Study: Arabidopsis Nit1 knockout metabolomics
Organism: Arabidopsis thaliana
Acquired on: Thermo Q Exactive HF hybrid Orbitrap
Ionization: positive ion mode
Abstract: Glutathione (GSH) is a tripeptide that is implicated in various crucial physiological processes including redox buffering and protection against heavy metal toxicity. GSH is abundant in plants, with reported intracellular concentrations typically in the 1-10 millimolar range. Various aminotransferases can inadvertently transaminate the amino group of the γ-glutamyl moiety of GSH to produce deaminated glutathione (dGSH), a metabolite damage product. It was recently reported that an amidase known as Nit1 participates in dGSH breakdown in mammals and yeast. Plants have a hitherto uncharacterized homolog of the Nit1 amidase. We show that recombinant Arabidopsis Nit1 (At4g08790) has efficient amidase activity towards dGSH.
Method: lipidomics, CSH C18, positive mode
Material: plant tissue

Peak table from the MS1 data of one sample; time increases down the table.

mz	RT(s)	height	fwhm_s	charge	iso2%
131.163	551	2.4e6	20	-	-
864.633	552	2.6e6	4	1	32
1043.842	552	7.2e5	10	1	-
886.615	552	5.6e5	2	1	-
324.217	552	1.5e6	4	1	-
281.166	552	1.1e6	5	-	-
1008.839	552	7.8e5	3	1	-
191.071	552	7.0e5	3	-	-
868.644	552	6.2e5	4	-	-
706.651	552	6.0e5	3	1	-
214.080	552	1.4e6	3	-	-
413.267	553	1.8e6	4	1	-
655.623	553	7.3e5	4	1	-
214.074	553	5.1e5	4	-	-
125.588	554	4.5e6	1	-	-
141.001	554	4.3e6	34	1	-
214.102	554	1.2e6	5	-	-
216.095	554	9.7e5	5	-	-
654.619	554	1.7e6	5	-	-
226.952	554	8.0e5	6	-	-
782.718	555	3.7e6	5	1	-
765.692	555	6.0e5	3	-	-
787.674	555	5.1e5	3	-	-
282.574	555	5.0e6	3	2	-
282.324	555	5.0e6	3	-	-
282.074	555	4.4e6	3	-	-
1156.331	555	3.5e6	3	1	66
1129.465	555	3.5e6	3	1	66
1129.435	555	3.4e6	3	1	56
282.823	555	3.2e6	3	2	-
282.584	555	3.0e6	3	2	-
282.334	555	2.9e6	3	-	-
1155.327	555	2.6e6	3	-	-
1129.171	555	2.6e6	3	1	67
282.084	555	2.6e6	3	-	-
1180.329	555	2.4e6	3	1	69
1114.293	555	2.1e6	3	1	52
282.833	555	1.9e6	3	-	-
1179.328	555	1.9e6	3	-	-
1113.291	555	1.8e6	3	-	-
216.923	555	9.0e5	4	-	-
1129.129	555	7.6e5	3	-	-
1186.381	555	6.4e5	3	-	-
1129.200	555	1.2e6	3	1	-
1198.396	556	1.0e6	4	1	-
341.321	557	6.2e5	4	-	-
151.076	557	2.1e6	4	-	-
463.358	557	7.3e5	3	-	-
489.373	557	6.7e5	4	-	-
353.248	558	6.7e5	4	-	-
557.436	558	6.7e5	3	-	-
273.258	558	5.2e5	5	-	-
191.665	558	3.6e6	4	2	-
191.910	558	3.4e6	4	-	-
191.916	558	2.0e6	4	-	-
787.581	558	1.9e6	6	1	38
829.566	558	1.4e6	5	1	38
409.383	558	1.1e6	8	-	-
599.483	558	6.7e5	3	-	-
421.311	558	5.9e5	3	-	-
964.842	558	1.2e6	3	1	-
679.619	558	1.1e6	3	-	-
667.547	558	8.7e5	4	1	-
793.662	558	5.6e5	5	-	-
1008.840	559	7.1e5	4	-	-
794.681	559	6.6e5	7	1	-
873.695	560	1.7e6	4	1	24
680.629	560	5.6e5	6	-	-
786.750	560	2.7e6	3	1	16
706.651	560	2.6e6	7	1	-
880.720	560	1.9e6	4	1	20
232.120	560	1.4e6	135	-	-
543.493	560	8.0e5	4	-	-
214.106	560	6.3e5	17	-	-
214.080	562	1.8e6	5	-	-
144.175	563	6.2e5	30	-	-
214.101	564	1.4e6	13	-	-
994.861	565	1.1e6	5	1	26
999.816	565	7.7e5	6	1	26
302.145	565	1.9e6	10	-	-
324.217	566	1.5e6	13	-	-
149.021	566	6.3e5	3	-	-
413.267	567	2.6e6	10	1	-
644.599	567	6.7e5	5	1	-
613.572	567	5.8e5	4	1	-
129.102	567	5.5e5	48	-	-
216.923	567	7.3e5	33	-	-
1188.322	568	8.2e5	4	1	-
317.115	569	6.1e5	10	-	-
160.076	570	1.3e6	4	1	-
836.730	571	5.5e5	4	-	-
163.133	571	1.6e6	12	-	-
743.649	572	1.2e6	2	1	26
688.606	572	5.4e5	3	1	-
704.708	573	3.5e6	3	1	14
896.789	573	2.4e6	4	1	22
387.399	573	1.1e6	3	1	-
681.560	573	9.9e5	8	1	-
483.493	573	7.2e5	3	-	-
415.431	573	7.0e5	3	1	-
966.865	573	6.3e5	4	1	29
180.676	573	6.1e5	3	-	-
889.549	573	6.0e5	4	2	-
327.305	573	5.5e5	4	-	-
1068.351	573	4.0e6	3	1	103
642.620	573	5.3e5	4	1	-
1017.849	574	2.8e6	5	-	-
1018.852	575	1.2e6	5	-	-
780.667	575	8.7e5	4	1	20
1016.845	576	3.7e6	5	-	-
772.698	576	2.6e6	3	1	16
1021.800	576	2.2e6	5	1	25
477.446	576	1.5e6	4	1	10
676.604	576	1.0e6	7	1	16
381.352	576	7.7e5	4	1	-
777.654	576	7.5e5	4	1	-
749.624	576	6.1e5	5	1	-
133.590	577	1.6e6	5	3	-
133.701	577	1.4e6	4	3	-
133.812	577	1.1e6	5	-	-
133.923	577	6.2e5	4	-	-
133.593	577	5.6e5	5	3	-
413.267	579	2.4e6	15	-	-
812.639	579	1.6e6	4	1	15
795.612	579	1.4e6	3	1	20
896.676	579	7.2e5	5	1	20
817.594	579	5.9e5	4	1	-
720.703	579	5.9e5	4	1	-
1041.826	579	5.6e5	5	-	-
658.615	580	8.2e5	3	1	8
687.607	580	5.8e5	3	1	-
1036.871	580	5.6e5	11	1	43
214.106	582	6.4e5	25	-	-
901.727	583	3.4e6	5	1	22
875.712	583	3.3e6	4	1	22
994.860	583	2.8e6	6	1	33
999.816	583	2.1e6	6	1	35
964.850	583	1.1e6	3	1	36
414.270	583	6.7e5	14	-	-
611.556	583	6.6e5	6	1	-
969.805	583	6.6e5	3	1	35
679.619	583	1.4e6	4	1	24
130.162	584	5.4e5	10	-	-
704.636	584	9.5e5	4	-	-
709.591	584	6.6e5	5	1	-
214.102	585	1.6e6	41	-	-
367.337	586	8.3e5	4	1	-
226.952	587	8.3e5	37	-	-
708.667	587	5.2e5	8	1	-
150.027	588	3.5e6	8	1	-
144.175	589	6.8e5	9	-	-
163.133	589	2.0e6	45	-	-
676.604	590	1.1e6	4	1	20
966.826	590	6.2e5	3	1	31
381.352	590	6.2e5	4	1	-
817.760	591	3.5e6	4	1	24
834.787	591	1.4e6	4	1	19
213.195	591	6.3e5	4	2	-
682.651	591	4.8e6	7	1	16
857.753	591	4.4e6	4	1	24
673.593	591	2.5e6	5	1	15
279.232	591	6.6e5	6	-	-
545.509	593	2.2e6	4	1	11
687.608	593	1.4e6	6	1	13
1022.892	593	6.7e5	7	1	-
812.730	594	4.8e6	4	1	18
397.374	594	2.0e6	3	1	-
817.686	594	1.2e6	4	1	-
711.550	594	9.0e5	3	1	-
172.652	594	5.7e5	4	-	-
424.794	594	8.7e5	3	2	-
297.258	595	3.3e6	3	1	-
369.352	595	1.8e6	3	1	-
327.305	595	7.5e5	7	1	-
147.117	595	6.1e5	3	-	-
167.034	595	5.2e5	18	-	-
255.211	595	5.1e5	4	-	-
203.180	595	2.2e6	4	1	-
664.604	595	2.0e6	3	1	22
191.180	595	1.6e6	4	1	-
257.227	595	1.2e6	4	1	-
271.242	595	1.1e6	4	-	-
205.196	595	9.3e5	4	-	-
285.258	595	7.3e5	4	-	-
669.559	595	6.6e5	4	1	-
177.164	595	6.0e5	5	-	-
722.683	595	5.7e5	4	1	-
1016.845	595	5.6e5	3	1	48
217.195	596	1.1e6	4	1	-
725.565	596	9.2e5	4	1	10
176.156	596	5.8e5	4	-	-
299.274	596	5.7e5	4	-	-
712.601	597	6.3e5	4	-	-
672.630	599	6.9e5	4	1	-
478.450	599	5.5e5	5	-	-
545.509	601	3.9e6	4	1	10
413.267	601	2.4e6	5	1	-
774.714	601	2.0e6	4	1	-
477.446	601	1.5e6	4	-	-
817.685	601	1.1e6	3	1	21
779.669	601	9.2e5	3	1	-
216.923	602	6.3e5	8	-	-
150.027	603	3.5e6	10	1	-
877.727	603	2.5e6	3	1	18
839.670	603	1.7e6	3	1	21
381.352	603	1.2e6	4	1	-
903.743	603	1.0e6	5	1	24
898.788	604	3.0e6	5	1	27
846.756	604	1.5e6	4	1	20
806.535	604	5.1e5	6	1	-
707.646	605	6.7e5	4	-	-
687.609	606	2.2e6	4	1	-
670.651	606	2.0e6	4	1	14
711.598	606	1.3e6	5	1	-
327.305	606	1.2e6	5	-	-
1015.833	606	3.4e6	5	1	16
203.180	606	3.0e6	4	1	-
299.274	606	2.6e6	4	1	-
339.305	606	1.5e6	3	1	-
219.211	606	1.3e6	3	1	-
245.227	606	1.2e6	4	1	-
191.180	606	1.1e6	3	1	-
271.242	606	1.1e6	4	1	-
149.133	606	1.0e6	3	-	-
747.609	606	9.9e5	5	1	-
163.148	606	9.8e5	2	-	-
231.211	606	9.7e5	4	-	-
313.290	606	8.9e5	4	1	-
341.321	606	7.5e5	4	1	-
137.133	606	7.4e5	3	-	-
279.232	606	6.6e5	5	-	-
285.258	606	6.2e5	4	-	-
311.274	606	6.2e5	5	1	-
189.164	606	5.9e5	2	-	-
135.117	606	5.8e5	3	-	-
179.664	606	5.4e5	3	-	-
243.211	606	5.2e5	2	-	-
217.195	607	1.4e6	3	1	-
205.195	607	1.2e6	3	-	-
177.164	607	1.0e6	4	-	-
1022.892	607	2.1e6	5	1	35
193.196	607	9.6e5	3	-	-
179.659	607	8.3e5	3	-	-
690.620	607	7.9e5	3	1	-
1014.829	608	4.7e6	5	-	-
685.582	608	9.8e5	5	-	-
1020.788	608	9.4e5	5	1	-
739.581	608	8.9e5	4	1	13
1027.847	609	1.1e6	5	1	32
924.803	609	1.1e6	5	1	-
784.549	609	6.0e5	6	-	-
214.102	610	1.4e6	14	-	-
233.113	610	6.3e5	58	-	-
214.074	610	6.2e5	18	-	-
141.001	610	4.2e6	80	-	-
681.634	611	3.9e6	4	1	14
226.952	611	7.3e5	10	-	-
413.267	611	1.7e6	7	-	-
324.217	611	9.8e5	8	1	-
216.923	611	6.5e5	8	-	-
1019.785	612	1.1e6	5	-	-
686.646	612	4.1e6	4	1	11
754.730	612	1.6e6	4	-	-
759.685	612	1.2e6	3	1	19
964.850	612	1.1e6	3	1	26
669.619	612	5.2e5	3	1	-
755.742	613	1.5e6	4	1	-
425.802	613	7.6e5	6	2	-
772.771	613	6.4e5	3	1	-
795.737	613	1.2e6	4	-	-
999.814	615	1.7e6	3	1	23
749.624	615	1.1e6	4	1	-
796.740	615	6.4e5	4	1	-
381.352	615	5.1e5	4	-	-
814.745	615	8.6e5	4	1	-
994.860	616	3.3e6	5	1	-
675.609	616	2.1e6	7	-	-
692.691	617	1.5e6	4	-	-
243.211	618	1.4e6	4	-	-
676.613	618	1.0e6	7	-	-
720.667	618	6.2e5	5	-	-
1071.985	618	1.1e6	4	1	-
463.431	618	5.6e5	4	1	-
133.101	618	5.3e5	4	-	-
562.535	618	5.2e5	4	-	-
696.648	619	1.2e6	4	-	-
843.770	619	8.0e5	4	-	-
719.648	619	6.8e5	3	-	-
845.717	620	2.9e6	4	1	24
147.117	620	1.2e6	4	-	-
1005.805	620	1.1e6	3	1	25
784.549	620	6.1e5	4	1	-
313.290	620	5.8e5	5	-	-
339.305	620	5.7e5	3	-	-
414.410	620	5.3e5	2	-	-
167.034	620	5.2e5	3	-	-
173.156	620	2.8e6	4	2	-
297.258	620	2.0e6	3	1	-
257.227	620	1.9e6	4	1	-
173.160	620	1.8e6	4	2	-
713.564	620	1.8e6	5	1	-
173.406	620	1.5e6	4	-	-
161.133	620	1.5e6	4	-	-
285.258	620	1.4e6	4	-	-
299.274	620	1.4e6	5	1	-
217.195	620	1.4e6	5	-	-
175.148	620	1.3e6	4	-	-
135.117	620	1.2e6	4	-	-
327.305	620	1.2e6	5	-	-
271.242	620	1.1e6	5	-	-
710.682	620	1.1e6	5	1	-
400.394	620	1.0e6	4	-	-
173.411	620	9.7e5	4	-	-
149.133	620	9.3e5	6	-	-
177.164	620	9.0e5	2	-	-
189.164	620	8.2e5	4	-	-
174.394	620	5.9e5	4	-	-
325.290	620	5.4e5	3	-	-
247.242	620	5.3e5	4	-	-
747.682	620	5.2e5	2	-	-
944.830	620	5.0e5	2	-	-
666.619	620	1.4e6	3	1	10
808.550	620	1.3e6	6	1	11
231.211	620	5.4e5	5	-	-
203.180	621	3.1e6	5	1	-
369.352	621	1.6e6	4	1	-
205.196	621	1.0e6	6	-	-
163.148	621	6.6e5	5	-	-
245.227	621	5.7e5	5	-	-
689.624	621	5.0e5	4	-	-
129.102	621	5.7e5	3	-	-
404.778	622	8.4e5	5	2	-
191.180	622	1.9e6	4	-	-
367.336	622	1.4e6	4	1	-
680.622	623	7.5e5	4	-	-
727.580	623	5.3e5	4	1	-
848.772	624	1.5e6	4	-	-
226.952	624	8.0e5	9	-	-
477.446	624	3.2e6	4	-	-
411.401	624	1.4e6	3	1	-
424.794	624	6.4e5	6	2	-
849.775	625	9.4e5	4	-	-
750.714	625	2.5e6	4	1	-
755.669	625	1.5e6	4	1	20
478.450	625	1.2e6	4	1	-
853.727	625	6.0e5	4	-	-
413.267	626	2.1e6	6	1	-
874.788	626	1.8e6	4	1	22
836.730	626	1.4e6	3	1	24
879.743	626	7.0e5	4	1	24
324.217	626	9.8e5	9	1	-
216.923	627	7.5e5	7	-	-
905.759	627	5.9e5	7	-	-
920.860	628	1.3e6	4	1	24
926.819	629	1.4e6	4	1	28
708.658	629	2.1e6	4	1	-
900.803	629	1.9e6	7	1	20
203.180	631	2.0e6	4	1	-
689.625	631	1.5e6	3	1	17
327.305	631	1.3e6	3	1	-
217.195	631	1.2e6	4	1	-
411.389	631	1.1e6	3	-	-
205.196	631	1.1e6	4	1	-
219.211	631	1.1e6	4	1	-
245.227	631	1.0e6	4	1	-
271.243	631	9.8e5	4	1	-
313.290	631	8.5e5	3	-	-
231.211	631	8.3e5	4	-	-
311.274	631	7.7e5	3	-	-
285.258	631	7.6e5	3	1	-
177.164	631	7.5e5	4	-	-
149.133	631	7.3e5	3	-	-
163.148	631	7.1e5	5	-	-
193.196	631	6.7e5	3	1	-
137.133	631	5.5e5	3	-	-
135.117	631	5.3e5	2	-	-
694.651	631	3.7e6	4	1	13
299.274	631	2.3e6	4	1	-
339.305	631	1.3e6	2	1	-
279.232	631	1.0e6	4	-	-
191.180	631	8.1e5	4	-	-
677.625	631	6.4e5	4	-	-
399.399	631	6.2e5	4	1	-
741.597	631	5.3e5	5	1	-
699.607	633	1.6e6	5	1	12
413.267	635	1.9e6	7	-	-
880.792	635	1.5e6	4	1	26
131.163	636	2.3e6	2	-	-
790.745	636	1.8e6	4	1	18
698.683	636	1.1e6	4	1	15
795.701	636	7.0e5	3	1	17
414.270	636	5.1e5	7	-	-
216.923	637	7.0e5	9	-	-
156.113	638	1.0e6	85	-	-
816.761	638	2.4e6	4	1	21
409.383	638	2.3e6	4	-	-
821.716	638	7.1e5	4	1	25
1027.847	639	1.8e6	3	1	26
410.779	639	1.6e6	5	2	-
749.624	639	1.5e6	3	1	26
